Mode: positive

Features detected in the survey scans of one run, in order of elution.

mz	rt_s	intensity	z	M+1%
625.654	1024	2.9e1	-	-
1001.505	1024	2.6e1	-	-
887.459	1024	2.5e1	-	-
578.567	1025	8.3e1	-	-
690.675	1025	7.5e1	-	-
660.628	1025	6.7e1	-	-
602.556	1025	6.5e1	-	-
617.566	1025	5.8e1	-	-
591.561	1025	5.7e1	-	-
642.593	1025	5.7e1	-	-
688.667	1025	5.4e1	-	-
716.691	1025	4.6e1	-	-
575.410	1025	2.8e1	-	-
498.497	1025	2.5e1	-	-
368.389	1025	7.9e1	-	-
540.549	1025	5.5e1	-	-
659.622	1025	4.7e1	-	-
510.488	1025	3.9e1	-	-
549.520	1025	3.8e1	-	-
146.984	1025	2.9e1	-	-
484.485	1025	2.8e1	-	-
550.531	1026	8.0e1	-	-
664.665	1026	7.4e1	1	65
706.703	1026	6.8e1	-	-
614.542	1026	6.8e1	-	-
697.635	1026	4.3e1	-	-
528.549	1026	2.5e1	-	-
646.620	1026	8.7e1	-	-
742.503	1026	6.3e1	1	55
663.655	1026	5.3e1	-	-
854.458	1026	5.2e1	-	-
574.526	1026	5.0e1	-	-
686.654	1026	5.0e1	-	-
670.623	1026	4.8e1	-	-
730.708	1026	4.5e1	-	-
669.613	1026	4.2e1	-	-
586.530	1026	4.1e1	-	-
598.625	1026	3.8e1	-	-
691.695	1026	3.7e1	-	-
742.701	1026	3.0e1	-	-
559.499	1026	2.6e1	-	-
471.331	1026	2.4e1	-	-
827.404	1026	2.3e1	-	-
102.089	1026	2.0e1	-	-
582.596	1027	9.0e1	-	-
630.583	1027	7.3e1	-	-
443.325	1027	6.4e1	-	-
644.597	1027	6.1e1	-	-
591.554	1027	5.9e1	-	-
694.498	1027	5.8e1	-	-
692.706	1027	5.8e1	-	-
273.167	1027	5.2e1	-	-
584.609	1027	4.8e1	-	-
894.503	1027	4.6e1	-	-
747.529	1027	4.3e1	-	-
671.627	1027	4.3e1	-	-
625.554	1027	3.4e1	-	-
683.638	1027	3.2e1	-	-
469.923	1027	3.1e1	-	-
610.624	1027	8.7e1	-	-
624.634	1027	8.3e1	-	-
688.657	1027	6.5e1	-	-
615.556	1027	4.9e1	-	-
712.664	1027	4.0e1	-	-
399.305	1027	2.9e1	-	-
762.727	1027	2.7e1	-	-
654.677	1027	2.6e1	-	-
686.209	1027	2.1e1	-	-
660.640	1028	8.2e1	-	-
572.514	1028	4.3e1	-	-
532.476	1028	4.1e1	-	-
362.920	1028	3.3e1	-	-
427.292	1028	3.2e1	-	-
393.296	1028	2.2e1	-	-
698.215	1028	2.2e1	-	-
676.661	1028	7.9e1	-	-
609.605	1028	7.2e1	-	-
538.531	1028	6.4e1	-	-
413.270	1028	6.4e1	-	-
617.575	1028	6.3e1	-	-
512.515	1028	4.7e1	-	-
689.672	1028	4.5e1	-	-
553.541	1028	4.2e1	-	-
545.478	1028	2.8e1	-	-
525.511	1028	2.7e1	-	-
590.556	1029	7.7e1	-	-
593.576	1029	6.5e1	-	-
710.699	1029	4.9e1	-	-
583.590	1029	4.6e1	-	-
589.539	1029	4.0e1	-	-
570.594	1029	3.8e1	-	-
598.525	1029	3.4e1	-	-
705.699	1029	3.3e1	-	-
585.499	1029	3.3e1	-	-
506.472	1029	3.0e1	-	-
542.559	1029	3.0e1	-	-
739.684	1029	2.8e1	-	-
695.504	1029	2.7e1	-	-
355.281	1029	2.4e1	-	-
690.679	1029	7.8e1	-	-
679.676	1029	5.5e1	-	-
698.652	1029	4.8e1	-	-
715.681	1029	2.9e1	-	-
326.877	1029	2.6e1	-	-
782.734	1029	2.6e1	-	-
827.418	1029	2.5e1	-	-
514.536	1029	2.0e1	-	-
430.913	1030	5.8e1	-	-
732.718	1030	4.8e1	-	-
639.657	1030	3.8e1	-	-
556.573	1030	3.7e1	-	-
599.530	1030	3.6e1	-	-
229.142	1030	3.4e1	-	-
638.645	1030	8.4e1	-	-
562.530	1030	6.8e1	-	-
658.628	1030	6.7e1	-	-
702.681	1030	6.2e1	-	-
534.495	1030	5.5e1	-	-
700.670	1030	5.4e1	-	-
611.626	1030	3.9e1	-	-
494.463	1030	2.9e1	-	-
498.502	1030	2.8e1	-	-
954.628	1030	2.7e1	-	-
480.456	1030	2.3e1	-	-
589.544	1031	5.5e1	-	-
587.521	1031	3.9e1	-	-
558.498	1031	3.7e1	-	-
778.740	1031	2.5e1	-	-
639.547	1031	2.4e1	-	-
500.508	1031	2.1e1	-	-
103.957	1031	2.0e1	-	-
739.713	1031	2.0e1	-	-
602.559	1031	7.6e1	-	-
672.637	1031	7.1e1	-	-
588.544	1031	6.4e1	-	-
581.577	1031	5.8e1	-	-
536.516	1031	5.7e1	-	-
510.497	1031	4.5e1	-	-
182.192	1031	4.5e1	-	-
506.463	1031	3.5e1	-	-
764.743	1031	3.0e1	-	-
697.643	1031	3.0e1	-	-
518.471	1031	3.0e1	-	-
711.659	1031	2.9e1	-	-
541.548	1031	2.7e1	-	-
511.499	1031	2.7e1	-	-
569.473	1031	2.2e1	-	-
676.666	1032	8.5e1	-	-
574.522	1032	5.6e1	-	-
526.530	1032	5.5e1	-	-
669.605	1032	5.1e1	-	-
691.667	1032	4.8e1	-	-
687.652	1032	4.8e1	-	-
748.722	1032	4.3e1	-	-
401.939	1032	3.9e1	-	-
585.616	1032	2.1e1	-	-
800.767	1032	2.0e1	-	-
630.592	1033	7.4e1	-	-
593.575	1033	7.2e1	-	-
649.636	1033	6.7e1	-	-
684.639	1033	5.9e1	-	-
686.643	1033	5.8e1	-	-
399.307	1033	4.5e1	-	-
487.369	1033	4.4e1	-	-
758.723	1033	3.2e1	-	-
355.287	1033	3.1e1	-	-
822.529	1033	2.9e1	-	-
537.908	1033	2.4e1	-	-
680.663	1033	7.1e1	-	-
548.516	1033	5.9e1	-	-
524.515	1033	5.4e1	1	53
522.499	1033	4.6e1	-	-
673.635	1033	4.4e1	-	-
546.493	1033	4.1e1	-	-
362.926	1033	3.7e1	-	-
549.512	1033	3.6e1	-	-
520.484	1033	3.5e1	-	-
547.488	1033	3.4e1	-	-
533.470	1033	2.9e1	-	-
544.481	1033	2.4e1	-	-
492.456	1033	2.3e1	-	-
552.548	1034	8.7e1	-	-
616.568	1034	8.4e1	-	-
663.646	1034	8.2e1	-	-
576.545	1034	7.4e1	-	-
560.514	1034	5.0e1	-	-
626.654	1034	4.3e1	-	-
640.663	1034	3.4e1	-	-
557.477	1034	2.6e1	-	-
457.304	1034	2.6e1	-	-
596.610	1034	8.7e1	-	-
605.577	1034	7.9e1	-	-
704.686	1034	7.4e1	-	-
661.634	1034	6.2e1	-	-
718.705	1034	6.1e1	-	-
631.589	1034	5.9e1	-	-
730.699	1034	5.1e1	-	-
853.459	1034	3.7e1	-	-
573.512	1034	3.6e1	-	-
304.973	1034	3.4e1	-	-
